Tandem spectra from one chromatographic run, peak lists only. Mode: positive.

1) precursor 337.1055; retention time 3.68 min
133.094|0.22 / 224.103|0.20 / 237.015|0.17 / 239.033|0.17 / 258.891|0.13 / 277.213|0.16 / 290.129|0.13 / 309.017|0.17 / 315.212|0.13 / 337.107|1.00

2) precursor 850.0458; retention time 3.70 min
175.986|0.40 / 222.973|0.43 / 308.972|0.33 / 388.127|0.45 / 429.058|0.33 / 444.739|0.40 / 503.084|0.33 / 807.993|1.00 / 809.000|0.34 / 850.039|0.62

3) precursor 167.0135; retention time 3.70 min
84.957|1.00 / 111.082|0.37 / 123.972|0.42 / 125.985|0.98 / 149.946|0.36 / 150.014|0.44 / 151.041|0.34 / 151.095|0.28

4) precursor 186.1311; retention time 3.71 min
84.961|0.69 / 87.024|0.61 / 99.078|0.74 / 117.953|0.61 / 125.987|0.63 / 141.956|0.53 / 143.993|0.94 / 153.039|0.58 / 163.115|1.00 / 186.130|0.88

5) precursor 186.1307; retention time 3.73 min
89.040|0.45 / 95.086|0.41 / 127.092|0.44 / 139.988|0.49 / 143.993|0.48 / 154.063|0.41 / 163.115|1.00 / 164.121|0.50 / 182.131|0.42 / 186.133|0.72

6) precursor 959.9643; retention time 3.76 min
229.115|0.41 / 297.044|0.26 / 358.910|0.36 / 407.062|0.35 / 557.324|0.30 / 746.450|0.29 / 800.976|0.35 / 808.193|0.29 / 915.329|0.28 / 959.957|1.00

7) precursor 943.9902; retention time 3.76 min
245.980|0.30 / 337.114|0.26 / 421.156|0.28 / 471.116|0.25 / 488.961|0.27 / 557.235|0.31 / 771.500|0.30 / 816.784|0.29 / 830.986|0.28 / 943.993|1.00

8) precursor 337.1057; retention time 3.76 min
140.999|0.22 / 207.108|0.20 / 233.032|0.13 / 261.061|0.24 / 275.148|0.13 / 285.035|0.14 / 303.049|0.16 / 315.724|0.14 / 335.335|0.11 / 337.104|1.00

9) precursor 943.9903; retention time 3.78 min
508.494|0.29 / 551.538|0.27 / 568.834|0.31 / 692.224|0.26 / 728.119|0.28 / 745.044|0.34 / 745.093|0.27 / 747.917|0.28 / 814.076|0.30 / 943.996|1.00

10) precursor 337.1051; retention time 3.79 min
175.035|0.53 / 177.013|0.59 / 192.946|0.38 / 203.060|0.48 / 234.268|0.37 / 244.974|0.43 / 279.023|0.49 / 291.010|0.57 / 335.178|0.37 / 337.107|1.00

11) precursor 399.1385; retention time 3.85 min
108.089|0.17 / 157.031|0.16 / 177.111|0.16 / 255.146|0.19 / 331.730|0.17 / 340.123|0.36 / 355.149|0.70 / 355.199|0.16 / 356.158|0.35 / 399.139|1.00

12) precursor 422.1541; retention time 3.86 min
292.131|0.23 / 322.110|0.16 / 337.139|0.21 / 339.114|0.25 / 355.149|0.51 / 356.142|0.19 / 381.128|0.23 / 399.139|1.00 / 400.141|0.42 / 401.143|0.17

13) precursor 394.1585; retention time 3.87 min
176.987|0.28 / 210.954|0.27 / 239.054|0.27 / 307.143|0.28 / 323.080|0.52 / 337.111|0.34 / 353.129|0.63 / 355.115|0.44 / 371.141|1.00 / 372.145|0.35

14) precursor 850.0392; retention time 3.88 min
173.995|0.36 / 229.918|0.41 / 303.146|0.36 / 675.949|0.40 / 693.969|0.38 / 767.865|0.41 / 807.997|1.00 / 809.011|0.38 / 816.113|0.42 / 850.045|0.82

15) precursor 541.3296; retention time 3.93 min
102.067|0.40 / 124.084|0.47 / 177.113|0.70 / 199.130|0.42 / 226.098|0.41 / 312.669|0.46 / 453.999|0.52 / 498.488|1.00 / 499.492|0.40 / 510.005|0.97

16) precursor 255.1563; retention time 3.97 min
109.100|0.33 / 121.067|0.50 / 179.104|0.28 / 218.205|0.37 / 219.205|0.18 / 231.018|0.58 / 235.024|0.35 / 237.223|0.45 / 238.192|0.27 / 255.155|1.00

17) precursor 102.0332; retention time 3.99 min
79.020|0.51 / 88.024|1.00 / 97.029|0.92 / 100.034|0.58

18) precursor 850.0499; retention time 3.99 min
366.931|0.24 / 418.797|0.27 / 435.149|0.23 / 451.954|0.24 / 562.795|0.30 / 564.976|0.30 / 693.988|0.23 / 808.000|1.00 / 808.999|0.24 / 850.054|0.31

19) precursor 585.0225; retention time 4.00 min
102.068|0.32 / 124.082|0.30 / 133.088|0.38 / 134.088|0.27 / 155.097|0.26 / 177.115|1.00 / 243.157|0.25 / 243.167|0.40 / 297.243|0.27 / 303.046|0.23

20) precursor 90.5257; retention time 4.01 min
79.021|0.52 / 88.023|1.00 / 88.168|0.11 / 88.521|0.44 / 90.524|0.58

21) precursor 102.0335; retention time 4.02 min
79.018|0.35 / 79.036|0.14 / 88.022|1.00 / 91.026|0.32 / 97.027|0.94 / 97.046|0.15 / 100.030|0.25

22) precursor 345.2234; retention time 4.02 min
159.113|0.10 / 163.074|0.11 / 234.071|0.11 / 283.018|0.11 / 301.083|0.09 / 305.025|0.09 / 306.047|0.13 / 327.204|0.09 / 340.869|0.11 / 345.225|1.00

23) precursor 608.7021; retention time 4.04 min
124.083|0.40 / 133.083|0.44 / 146.096|0.37 / 155.100|0.38 / 177.108|1.00 / 188.878|0.40 / 221.134|0.46 / 229.073|0.36 / 516.021|0.36 / 591.356|0.36

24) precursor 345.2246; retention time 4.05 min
89.061|0.14 / 163.077|0.17 / 180.057|0.15 / 205.022|0.15 / 207.057|0.14 / 217.017|0.13 / 219.275|0.15 / 302.078|0.24 / 331.215|0.18 / 345.225|1.00

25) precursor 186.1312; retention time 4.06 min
84.957|0.19 / 95.090|0.19 / 107.085|0.22 / 127.090|0.19 / 139.011|0.19 / 145.105|0.34 / 153.056|0.19 / 163.114|1.00 / 181.122|0.33 / 186.133|0.46

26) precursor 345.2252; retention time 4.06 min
137.140|0.14 / 161.005|0.14 / 210.963|0.13 / 251.095|0.15 / 256.014|0.17 / 265.078|0.12 / 317.993|0.12 / 322.925|0.15 / 327.046|0.13 / 345.225|1.00

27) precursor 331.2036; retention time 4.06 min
149.058|1.00 / 168.039|0.25 / 206.822|0.26 / 229.989|0.30 / 237.983|0.27 / 279.222|0.29 / 289.023|0.26 / 289.933|0.31 / 296.109|0.29 / 331.201|0.38

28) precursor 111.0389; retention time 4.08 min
77.996|0.57 / 87.007|0.43 / 88.024|0.47 / 90.007|0.30 / 97.025|0.52 / 99.014|1.00 / 100.014|0.58 / 100.110|0.36 / 101.092|0.48

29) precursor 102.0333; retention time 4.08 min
79.017|0.46 / 86.029|0.16 / 88.023|1.00 / 89.008|0.29 / 97.029|0.96 / 102.036|0.42

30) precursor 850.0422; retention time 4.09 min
242.949|0.47 / 432.950|0.55 / 676.992|0.37 / 678.972|0.40 / 752.491|0.41 / 787.049|0.45 / 807.994|1.00 / 808.131|0.38 / 810.013|0.46 / 850.052|0.63

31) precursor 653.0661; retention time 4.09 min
160.987|0.59 / 164.104|0.49 / 168.106|0.63 / 199.120|1.00 / 221.137|0.45 / 279.867|0.45 / 309.190|0.48 / 337.106|0.45 / 359.076|0.47 / 630.069|0.46

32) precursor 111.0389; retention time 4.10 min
78.000|0.43 / 79.016|0.27 / 87.003|0.32 / 88.022|1.00 / 98.959|0.34 / 99.012|0.62 / 100.028|0.33 / 100.994|0.38 / 108.017|0.38 / 109.011|0.38

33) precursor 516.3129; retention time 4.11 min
102.067|0.60 / 124.082|0.53 / 131.074|0.49 / 133.089|1.00 / 155.096|0.50 / 168.109|0.53 / 177.112|0.78 / 233.153|0.62 / 254.147|0.59 / 391.086|0.52

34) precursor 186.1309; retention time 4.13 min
127.094|0.29 / 144.022|0.25 / 145.103|0.35 / 153.063|0.22 / 163.115|1.00 / 165.112|0.17 / 174.063|0.17 / 180.017|0.18 / 181.125|0.33 / 186.128|0.31

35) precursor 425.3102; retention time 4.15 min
117.018|0.35 / 117.090|1.00 / 175.133|0.59 / 233.179|0.67 / 253.102|0.36 / 285.187|0.37 / 307.112|0.31 / 364.088|0.46 / 423.112|0.34 / 425.306|0.57

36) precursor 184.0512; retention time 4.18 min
97.971|0.48 / 125.068|0.66 / 125.989|0.49 / 130.016|0.62 / 141.958|0.66 / 159.966|1.00 / 162.010|0.59 / 164.043|0.44 / 167.139|0.47 / 170.037|0.57

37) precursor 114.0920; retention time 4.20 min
83.037|0.19 / 114.092|1.00

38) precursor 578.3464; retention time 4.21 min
126.164|0.47 / 133.084|0.78 / 134.093|0.71 / 155.100|0.55 / 177.112|1.00 / 234.147|0.46 / 383.204|0.45 / 384.232|0.45 / 531.517|0.46 / 546.038|0.45

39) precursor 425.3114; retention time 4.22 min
117.090|0.41 / 157.123|0.38 / 175.136|1.00 / 176.134|0.46 / 177.114|0.67 / 233.183|0.45 / 309.216|0.42 / 313.204|0.59 / 389.150|0.39 / 423.067|0.37

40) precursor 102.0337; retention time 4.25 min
79.018|1.00 / 88.023|0.69 / 91.026|0.34 / 97.030|0.37

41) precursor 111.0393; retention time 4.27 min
87.003|0.70 / 88.024|0.94 / 93.040|0.48 / 97.054|1.00 / 99.016|0.50

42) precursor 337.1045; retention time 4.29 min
133.087|0.26 / 176.984|0.25 / 183.117|0.31 / 227.829|0.28 / 229.094|0.28 / 254.106|0.27 / 287.073|0.20 / 293.199|0.25 / 329.196|0.33 / 337.106|1.00

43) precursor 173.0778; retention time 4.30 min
114.089|0.29 / 128.073|0.29 / 131.927|0.25 / 132.003|0.57 / 143.064|0.25 / 150.012|0.30 / 153.076|0.32 / 163.064|0.32 / 165.081|0.28 / 173.080|1.00

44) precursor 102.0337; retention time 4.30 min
79.019|0.59 / 79.521|0.11 / 88.022|1.00 / 90.525|0.65 / 99.533|0.23

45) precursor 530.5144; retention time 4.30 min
87.042|0.22 / 89.059|0.25 / 133.084|1.00 / 146.098|0.39 / 177.110|0.37 / 199.128|0.24 / 221.130|0.27 / 470.043|0.29 / 518.997|0.26 / 519.509|0.24

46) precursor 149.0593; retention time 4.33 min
105.044|1.00 / 105.967|0.44 / 106.991|0.62 / 120.017|0.36 / 130.965|0.77 / 132.002|0.78 / 149.058|0.44

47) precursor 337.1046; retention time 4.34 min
89.057|0.19 / 151.097|0.25 / 176.976|0.23 / 243.036|0.18 / 274.914|0.28 / 303.046|0.20 / 319.292|0.16 / 329.875|0.20 / 331.212|0.29 / 337.105|1.00

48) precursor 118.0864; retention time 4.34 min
100.418|0.13 / 107.516|0.21 / 118.084|1.00

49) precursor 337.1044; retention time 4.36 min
213.015|0.26 / 257.243|0.26 / 261.048|0.22 / 273.065|0.33 / 278.927|0.25 / 299.086|0.18 / 299.286|0.26 / 310.270|0.17 / 313.081|0.26 / 337.107|1.00

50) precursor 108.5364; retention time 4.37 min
87.005|0.39 / 96.483|0.63 / 98.512|1.00

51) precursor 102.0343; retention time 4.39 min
79.018|0.19 / 88.022|0.80 / 88.035|1.00 / 97.026|0.65 / 97.123|0.09 / 98.026|0.16 / 99.877|0.17 / 99.940|0.05

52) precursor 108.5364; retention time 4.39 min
87.004|0.96 / 96.011|1.00 / 97.990|0.64 / 98.018|0.81 / 99.944|0.65

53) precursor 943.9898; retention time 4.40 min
408.065|0.18 / 424.835|0.18 / 482.144|0.16 / 531.146|0.21 / 570.727|0.24 / 586.642|0.25 / 795.555|0.22 / 805.691|0.19 / 893.097|0.17 / 943.991|1.00

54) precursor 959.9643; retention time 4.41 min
215.115|0.32 / 233.086|0.53 / 238.149|0.37 / 316.781|0.32 / 318.911|0.35 / 499.487|0.41 / 633.166|0.43 / 747.977|0.34 / 854.944|0.37 / 959.962|1.00

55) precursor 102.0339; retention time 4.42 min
79.017|1.00 / 88.021|0.60 / 97.028|0.52 / 98.024|0.38

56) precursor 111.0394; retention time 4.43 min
79.017|0.25 / 83.059|0.21 / 87.003|1.00 / 88.024|0.22 / 89.006|0.24 / 97.025|0.21 / 98.018|0.31 / 99.016|0.29 / 105.017|0.22 / 107.023|0.28

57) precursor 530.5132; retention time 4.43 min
111.074|0.59 / 117.054|0.59 / 124.080|0.82 / 133.085|0.69 / 155.096|0.68 / 166.097|0.57 / 177.107|1.00 / 243.151|0.64 / 265.163|0.68 / 307.847|0.60

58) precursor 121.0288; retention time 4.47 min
84.961|0.70 / 88.025|0.88 / 97.029|0.62 / 101.106|0.23 / 102.031|1.00 / 121.028|0.66

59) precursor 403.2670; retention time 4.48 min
171.133|0.10 / 236.896|0.06 / 271.048|0.08 / 285.042|0.08 / 329.167|0.07 / 359.076|0.07 / 383.282|0.06 / 394.324|0.14 / 401.219|0.05 / 403.268|1.00

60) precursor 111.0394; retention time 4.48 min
78.937|0.99 / 87.003|0.78 / 96.013|0.73 / 97.027|0.28 / 99.017|1.00 / 105.013|0.72 / 107.019|0.78 / 108.019|0.71 / 108.102|0.13

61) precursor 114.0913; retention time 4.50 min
113.960|0.08 / 114.033|0.04 / 114.092|1.00 / 114.122|0.01

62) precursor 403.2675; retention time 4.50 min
219.119|0.15 / 237.046|0.20 / 267.122|0.15 / 269.819|0.16 / 299.912|0.17 / 340.183|0.18 / 346.049|0.16 / 366.086|0.15 / 381.199|0.13 / 403.266|1.00

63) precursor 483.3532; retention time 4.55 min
117.090|1.00 / 175.132|0.99 / 233.178|0.81 / 235.179|0.25 / 295.159|0.32 / 349.248|0.27 / 365.143|0.28 / 481.154|0.25 / 481.258|0.37 / 483.358|0.53

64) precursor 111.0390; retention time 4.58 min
88.021|1.00 / 90.009|0.40 / 96.015|0.50 / 97.034|0.66 / 99.017|0.49 / 99.861|0.18

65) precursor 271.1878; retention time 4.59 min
177.169|0.12 / 211.208|0.08 / 213.073|0.08 / 224.171|0.15 / 226.891|0.11 / 233.013|0.08 / 239.919|0.11 / 250.890|0.10 / 258.875|0.10 / 271.187|1.00

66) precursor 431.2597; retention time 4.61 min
161.007|0.21 / 285.042|0.23 / 302.122|0.30 / 311.030|0.19 / 332.008|0.23 / 374.190|0.23 / 410.156|0.22 / 415.265|0.22 / 416.266|0.21 / 431.258|1.00

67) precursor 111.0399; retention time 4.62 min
87.002|0.73 / 88.026|0.24 / 96.007|0.45 / 99.013|1.00 / 106.035|0.52 / 111.038|0.63

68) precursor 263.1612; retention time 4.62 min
125.132|0.44 / 125.152|0.33 / 139.041|1.00 / 162.008|0.21 / 163.039|0.21 / 194.016|0.22 / 221.010|0.28 / 222.973|0.21 / 226.122|0.25 / 241.032|0.23

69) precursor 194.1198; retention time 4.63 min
135.043|0.58 / 150.968|0.67 / 153.970|0.78 / 169.999|1.00 / 176.979|0.71

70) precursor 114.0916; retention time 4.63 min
101.019|0.13 / 114.091|1.00

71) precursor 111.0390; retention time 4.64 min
79.022|0.61 / 87.005|0.77 / 88.023|0.79 / 91.025|0.40 / 91.933|0.54 / 94.011|1.00 / 96.009|0.89 / 97.027|0.88 / 99.013|0.81

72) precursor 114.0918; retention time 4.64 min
113.100|0.13 / 113.963|0.11 / 114.091|1.00 / 114.154|0.02

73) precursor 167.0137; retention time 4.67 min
84.960|1.00 / 85.964|0.22 / 107.061|0.34 / 110.068|0.43 / 125.990|0.34 / 143.997|0.55 / 149.943|0.34 / 151.012|0.39

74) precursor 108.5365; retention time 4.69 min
87.003|0.37 / 89.507|0.84 / 96.005|0.40 / 97.515|0.50 / 98.012|0.39 / 98.513|1.00 / 98.657|0.09

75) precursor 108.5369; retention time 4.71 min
89.508|1.00 / 97.032|0.52 / 98.512|0.97

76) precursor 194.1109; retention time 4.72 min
131.015|0.26 / 143.029|0.23 / 153.975|0.19 / 161.063|0.28 / 172.869|0.18 / 173.087|0.33 / 175.111|0.20 / 177.972|0.18 / 182.100|0.25 / 194.108|1.00

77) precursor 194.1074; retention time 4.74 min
107.961|0.22 / 133.018|0.25 / 134.059|0.24 / 159.008|0.24 / 159.974|0.31 / 161.035|0.46 / 173.080|0.77 / 174.092|0.24 / 176.947|0.23 / 194.106|1.00

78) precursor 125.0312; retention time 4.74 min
85.963|0.92 / 125.033|1.00

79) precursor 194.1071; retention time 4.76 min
131.019|0.27 / 133.025|0.12 / 152.061|0.12 / 173.081|0.98 / 174.090|0.22 / 175.883|0.29 / 177.106|0.21 / 178.014|0.27 / 182.085|0.24 / 194.105|1.00

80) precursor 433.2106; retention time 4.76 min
180.057|0.30 / 205.071|0.32 / 221.947|0.34 / 290.133|0.56 / 298.285|0.37 / 307.147|0.38 / 387.210|1.00 / 397.243|0.30 / 411.163|0.30 / 415.269|0.31

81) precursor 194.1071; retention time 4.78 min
119.035|0.58 / 131.012|0.53 / 140.032|0.54 / 143.026|0.40 / 158.970|0.46 / 170.975|1.00 / 171.943|0.41 / 173.089|0.51 / 174.121|0.49 / 175.127|0.58

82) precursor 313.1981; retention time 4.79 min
85.109|1.00 / 140.028|0.73 / 149.064|0.91 / 203.063|0.61 / 246.033|0.58 / 274.107|0.66 / 289.060|0.61 / 291.058|0.60 / 311.184|0.90 / 311.261|0.60

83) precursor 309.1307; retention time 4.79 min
147.121|0.24 / 205.014|0.25 / 213.105|0.26 / 225.116|0.25 / 226.945|0.29 / 239.079|0.26 / 258.868|0.22 / 287.076|0.23 / 291.217|0.29 / 309.131|1.00

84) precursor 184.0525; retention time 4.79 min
80.018|0.47 / 84.961|0.41 / 97.967|0.45 / 131.090|0.50 / 140.056|0.66 / 141.964|1.00 / 148.974|0.44 / 159.970|0.91 / 160.984|0.48 / 179.000|0.39

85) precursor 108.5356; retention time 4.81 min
87.002|1.00 / 90.945|0.85 / 98.937|0.37

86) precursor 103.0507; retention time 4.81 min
79.018|1.00 / 88.024|0.81 / 97.031|0.72 / 100.036|0.42

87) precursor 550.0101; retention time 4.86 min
115.960|0.56 / 199.128|0.66 / 229.938|0.61 / 232.919|0.57 / 269.747|0.62 / 376.914|0.52 / 387.110|0.63 / 519.006|0.54 / 527.496|0.52 / 531.494|1.00

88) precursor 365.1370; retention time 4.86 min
152.017|0.57 / 177.008|0.50 / 241.004|0.44 / 307.133|0.44 / 319.030|0.92 / 324.033|0.57 / 328.908|0.47 / 342.048|0.47 / 349.263|0.43 / 365.137|1.00

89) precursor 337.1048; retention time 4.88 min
111.084|0.21 / 151.097|0.21 / 173.081|0.29 / 221.054|0.18 / 239.101|0.27 / 263.082|0.23 / 315.124|0.26 / 332.842|0.20 / 335.204|0.19 / 337.104|1.00

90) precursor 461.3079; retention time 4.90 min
96.005|0.08 / 149.059|0.07 / 221.142|0.09 / 358.925|0.07 / 365.075|0.07 / 365.428|0.07 / 375.222|0.07 / 429.490|0.09 / 441.237|0.08 / 461.309|1.00

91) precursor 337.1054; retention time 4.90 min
117.866|0.34 / 150.809|0.26 / 161.004|0.23 / 244.871|0.29 / 250.909|0.25 / 258.974|0.32 / 261.064|0.35 / 278.900|0.29 / 288.884|0.22 / 337.104|1.00

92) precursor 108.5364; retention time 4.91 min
87.007|0.68 / 89.198|0.23 / 89.820|0.12 / 97.515|0.52 / 98.514|1.00

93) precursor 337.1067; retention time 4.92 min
147.039|0.18 / 151.009|0.23 / 174.050|0.29 / 182.985|0.24 / 255.191|0.19 / 287.097|0.23 / 291.139|0.25 / 305.157|0.29 / 317.939|0.18 / 337.107|1.00

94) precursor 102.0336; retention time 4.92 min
79.016|0.73 / 84.963|0.25 / 88.022|1.00 / 91.028|0.40 / 92.033|0.38 / 97.029|0.24 / 100.034|0.31

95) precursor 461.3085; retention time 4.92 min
171.956|0.22 / 254.153|0.22 / 289.114|0.26 / 295.139|0.20 / 369.070|0.19 / 377.103|0.17 / 417.939|0.19 / 425.106|0.24 / 434.080|0.24 / 461.309|1.00

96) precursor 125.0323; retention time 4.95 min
92.528|1.00 / 125.034|0.50

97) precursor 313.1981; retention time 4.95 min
80.949|0.32 / 113.130|0.37 / 149.064|0.57 / 179.011|0.31 / 193.164|0.40 / 241.946|0.32 / 252.069|0.35 / 271.149|0.60 / 278.956|0.45 / 313.202|1.00

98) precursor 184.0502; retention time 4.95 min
97.966|0.46 / 125.027|0.41 / 143.967|0.42 / 143.996|0.49 / 159.969|0.58 / 160.969|0.53 / 161.970|0.40 / 173.026|0.52 / 180.020|1.00 / 182.045|0.46

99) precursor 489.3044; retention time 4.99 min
204.118|0.38 / 219.973|0.24 / 252.069|0.27 / 343.152|0.29 / 356.278|0.39 / 386.793|0.23 / 449.144|0.25 / 451.249|0.30 / 469.340|0.23 / 489.302|1.00

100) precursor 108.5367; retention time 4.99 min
98.513|1.00 / 99.537|0.50 / 100.394|0.08

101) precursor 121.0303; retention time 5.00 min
88.022|1.00 / 97.029|0.13 / 99.024|0.53 / 102.036|0.17 / 121.028|0.39

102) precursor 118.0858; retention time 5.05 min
115.301|0.24 / 118.086|1.00

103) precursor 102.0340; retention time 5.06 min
87.715|0.36 / 88.023|1.00 / 90.525|0.68 / 97.034|0.48 / 99.534|0.46

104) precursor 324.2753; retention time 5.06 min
115.110|0.90 / 173.155|0.90 / 194.146|0.46 / 231.015|0.50 / 250.081|0.50 / 285.277|0.99 / 303.056|0.42 / 307.252|1.00 / 308.258|0.44 / 309.091|0.42

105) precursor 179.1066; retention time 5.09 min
133.969|0.36 / 144.001|0.52 / 148.092|0.52 / 150.017|0.27 / 151.038|0.48 / 161.065|0.35 / 163.067|0.37 / 164.079|0.38 / 176.982|0.52 / 179.109|1.00

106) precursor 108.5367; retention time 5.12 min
86.005|0.31 / 89.506|0.33 / 96.009|0.24 / 97.517|0.19 / 98.513|1.00 / 99.327|0.12

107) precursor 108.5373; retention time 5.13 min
80.206|0.02 / 87.005|0.39 / 89.495|0.18 / 89.507|0.23 / 90.403|0.05 / 96.011|0.27 / 97.713|0.12 / 98.512|1.00

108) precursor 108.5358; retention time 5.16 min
87.003|1.00 / 90.947|0.50 / 98.018|0.60 / 99.020|0.30

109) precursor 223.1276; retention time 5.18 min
155.969|0.17 / 167.072|0.18 / 173.078|0.17 / 174.095|0.20 / 193.053|0.20 / 193.098|0.15 / 198.976|0.23 / 202.106|0.23 / 207.999|0.16 / 223.126|1.00

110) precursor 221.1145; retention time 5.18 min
96.058|0.02 / 122.049|0.18 / 132.983|0.05 / 154.076|0.16 / 162.005|0.12 / 164.206|0.07 / 174.100|0.13 / 202.098|0.21 / 213.053|0.18 / 221.115|1.00

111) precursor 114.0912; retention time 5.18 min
96.083|0.20 / 114.092|1.00

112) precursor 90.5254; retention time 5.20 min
76.844|0.05 / 87.509|0.62 / 88.024|1.00 / 90.526|0.44

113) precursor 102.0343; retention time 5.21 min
79.017|0.50 / 79.108|0.10 / 88.025|1.00

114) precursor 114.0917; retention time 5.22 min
95.082|0.15 / 114.093|1.00

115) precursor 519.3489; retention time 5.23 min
131.108|0.14 / 245.070|0.10 / 268.993|0.11 / 291.747|0.14 / 338.107|0.12 / 400.888|0.11 / 461.163|0.12 / 478.011|0.10 / 516.486|0.12 / 519.350|1.00

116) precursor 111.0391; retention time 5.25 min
87.001|1.00 / 88.019|0.09 / 99.015|0.34 / 99.891|0.19 / 100.036|0.32

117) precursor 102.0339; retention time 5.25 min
79.016|0.53 / 88.022|0.78 / 97.025|1.00 / 100.081|0.20

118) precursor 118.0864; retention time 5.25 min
86.568|0.23 / 94.890|0.02 / 118.084|1.00

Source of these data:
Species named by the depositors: Homo sapiens
MS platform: maXis
Method: UPLC-Q-TOF maXis positive mode
Material: personal beauty product
Title: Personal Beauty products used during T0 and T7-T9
